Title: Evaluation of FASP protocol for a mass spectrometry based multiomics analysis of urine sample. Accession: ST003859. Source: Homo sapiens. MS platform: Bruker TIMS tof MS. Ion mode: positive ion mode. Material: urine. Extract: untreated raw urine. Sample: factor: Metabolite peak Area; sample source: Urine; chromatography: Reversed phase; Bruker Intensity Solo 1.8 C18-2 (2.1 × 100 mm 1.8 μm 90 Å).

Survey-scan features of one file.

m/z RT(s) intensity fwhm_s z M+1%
245.157 254 2.0e4 19 1 14
262.034 262 5.5e4 32 1 13
216.029 264 2.6e4 30 1 11
203.078 265 1.6e4 13 - -
276.140 265 1.1e5 8 1 16
221.088 266 2.0e4 12 - -
300.103 270 5.9e4 7 1 15
260.145 270 4.9e4 7 1 15
222.076 272 1.6e4 6 1 11
321.076 272 1.2e4 15 1 15
230.154 274 2.1e4 13 1 13
268.100 274 5.8e4 6 1 15
136.059 274 1.9e4 5 - -
271.088 277 1.2e4 6 1 16
262.161 278 1.4e5 6 1 15
315.172 278 1.4e4 5 - -
343.058 280 1.6e4 8 1 15
145.047 281 2.8e4 13 1 8
286.124 281 2.1e5 6 1 19
70.064 282 2.0e4 7 - -
252.105 282 1.0e4 5 1 13
153.063 283 4.4e4 6 1 9
239.096 283 3.6e4 6 1 12
217.115 283 2.3e4 6 1 13
307.117 284 1.4e4 4 1 18
233.109 284 1.2e4 7 1 13
320.165 285 1.5e4 5 1 17
290.130 287 5.5e4 8 1 16
330.054 287 4.9e4 5 1 12
230.135 287 1.5e4 7 - -
257.109 287 1.2e5 6 1 15
254.157 287 1.0e5 5 1 15
183.048 287 6.9e4 5 1 7
272.120 287 1.0e4 8 1 17
269.145 288 1.8e4 6 1 14
410.160 288 1.3e4 5 1 20
508.123 288 1.2e4 4 1 23
326.082 289 1.6e5 6 1 18
215.099 290 2.5e4 6 1 14
232.125 290 2.4e4 5 1 12
